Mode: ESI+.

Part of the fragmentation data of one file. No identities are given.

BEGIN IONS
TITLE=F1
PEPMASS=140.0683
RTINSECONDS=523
140.0683 999
END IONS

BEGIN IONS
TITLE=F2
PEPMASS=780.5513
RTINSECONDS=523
780.5514 999
END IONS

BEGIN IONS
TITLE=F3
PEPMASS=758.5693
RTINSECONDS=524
758.5694 999
END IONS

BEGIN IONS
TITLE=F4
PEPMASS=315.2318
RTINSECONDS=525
315.2319 999
END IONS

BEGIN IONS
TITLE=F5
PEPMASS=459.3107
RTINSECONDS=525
459.3108 999
END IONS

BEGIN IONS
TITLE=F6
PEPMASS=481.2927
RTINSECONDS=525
481.2927 999
END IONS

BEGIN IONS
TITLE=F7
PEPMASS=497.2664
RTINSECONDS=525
497.2664 999
END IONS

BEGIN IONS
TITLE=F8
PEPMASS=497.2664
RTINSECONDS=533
497.2664 999
END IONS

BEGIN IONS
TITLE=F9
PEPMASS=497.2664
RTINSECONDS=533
142.9886 95
310.9858 90
340.0153 84
486.0477 81
497.2662 999
END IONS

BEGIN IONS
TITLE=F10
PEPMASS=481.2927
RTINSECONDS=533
481.2927 999
END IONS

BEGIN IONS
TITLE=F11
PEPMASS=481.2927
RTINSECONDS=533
355.2241 364
481.2925 999
END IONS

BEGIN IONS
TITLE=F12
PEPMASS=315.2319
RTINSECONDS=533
315.2318 999
END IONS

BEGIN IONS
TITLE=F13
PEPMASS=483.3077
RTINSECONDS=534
483.3081 999
END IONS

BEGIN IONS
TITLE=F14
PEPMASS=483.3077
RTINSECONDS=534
52.0850 42
71.1223 46
88.1515 45
96.8373 75
191.5596 50
294.4258 45
357.2381 152
483.3080 999
END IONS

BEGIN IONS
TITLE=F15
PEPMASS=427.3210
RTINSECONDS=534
427.3210 999
END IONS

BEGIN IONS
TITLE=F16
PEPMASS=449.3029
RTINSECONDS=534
449.3029 999
END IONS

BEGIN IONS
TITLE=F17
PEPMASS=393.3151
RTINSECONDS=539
393.3151 999
END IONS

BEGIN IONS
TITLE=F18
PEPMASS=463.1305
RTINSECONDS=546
463.1305 999
END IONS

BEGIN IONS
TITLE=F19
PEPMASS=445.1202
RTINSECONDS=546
445.1202 999
END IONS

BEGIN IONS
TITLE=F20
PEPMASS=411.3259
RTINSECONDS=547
411.3259 999
END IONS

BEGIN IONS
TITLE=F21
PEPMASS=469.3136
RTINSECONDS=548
469.3134 999
END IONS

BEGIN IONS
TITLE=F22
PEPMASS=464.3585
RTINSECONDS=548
464.3586 999
END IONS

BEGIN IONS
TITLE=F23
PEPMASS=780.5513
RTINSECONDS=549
780.5512 999
END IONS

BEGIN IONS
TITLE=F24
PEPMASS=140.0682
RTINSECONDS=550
140.0683 999
END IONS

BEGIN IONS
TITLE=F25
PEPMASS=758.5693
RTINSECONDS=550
758.5693 999
END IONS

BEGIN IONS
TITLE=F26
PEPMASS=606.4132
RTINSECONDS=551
606.4131 999
END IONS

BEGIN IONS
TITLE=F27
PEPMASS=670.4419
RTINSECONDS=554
670.4418 999
END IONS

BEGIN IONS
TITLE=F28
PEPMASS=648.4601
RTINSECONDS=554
648.4602 999
END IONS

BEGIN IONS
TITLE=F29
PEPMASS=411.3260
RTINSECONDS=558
411.3258 999
END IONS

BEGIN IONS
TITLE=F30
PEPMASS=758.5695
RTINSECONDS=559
758.5698 999
END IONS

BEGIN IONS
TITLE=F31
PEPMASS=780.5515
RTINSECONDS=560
780.5521 999
END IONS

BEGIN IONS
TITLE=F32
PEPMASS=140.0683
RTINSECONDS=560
140.0684 999
END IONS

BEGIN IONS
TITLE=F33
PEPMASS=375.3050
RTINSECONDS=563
375.3051 999
END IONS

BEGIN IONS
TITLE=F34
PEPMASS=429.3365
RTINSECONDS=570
429.3366 999
END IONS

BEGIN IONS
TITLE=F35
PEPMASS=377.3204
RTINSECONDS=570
377.3205 999
END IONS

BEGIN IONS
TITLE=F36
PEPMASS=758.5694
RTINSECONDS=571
758.5693 999
END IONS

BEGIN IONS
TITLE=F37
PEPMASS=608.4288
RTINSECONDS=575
608.4290 999
END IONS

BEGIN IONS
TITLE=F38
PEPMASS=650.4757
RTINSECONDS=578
650.4756 999
END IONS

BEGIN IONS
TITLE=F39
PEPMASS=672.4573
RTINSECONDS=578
672.4576 999
END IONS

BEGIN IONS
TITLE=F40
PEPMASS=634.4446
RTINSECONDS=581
634.4446 999
END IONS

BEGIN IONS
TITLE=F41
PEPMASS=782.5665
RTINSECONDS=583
782.5667 999
END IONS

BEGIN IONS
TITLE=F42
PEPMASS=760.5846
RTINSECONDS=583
760.5849 999
END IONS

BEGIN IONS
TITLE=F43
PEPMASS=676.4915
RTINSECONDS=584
676.4919 999
END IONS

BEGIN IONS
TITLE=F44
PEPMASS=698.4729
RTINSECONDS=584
698.4729 999
END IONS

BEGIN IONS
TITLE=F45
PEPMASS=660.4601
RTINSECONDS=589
660.4603 999
END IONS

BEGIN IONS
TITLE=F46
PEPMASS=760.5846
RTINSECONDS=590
760.5850 999
END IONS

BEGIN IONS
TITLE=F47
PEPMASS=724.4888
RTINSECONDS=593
724.4888 999
END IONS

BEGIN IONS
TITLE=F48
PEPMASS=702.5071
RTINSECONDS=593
702.5073 999
END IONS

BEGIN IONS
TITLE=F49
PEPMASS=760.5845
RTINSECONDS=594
760.5847 999
END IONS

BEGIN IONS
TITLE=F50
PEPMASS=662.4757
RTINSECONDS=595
662.4756 999
END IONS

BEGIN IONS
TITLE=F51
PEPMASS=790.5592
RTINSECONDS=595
790.5588 999
END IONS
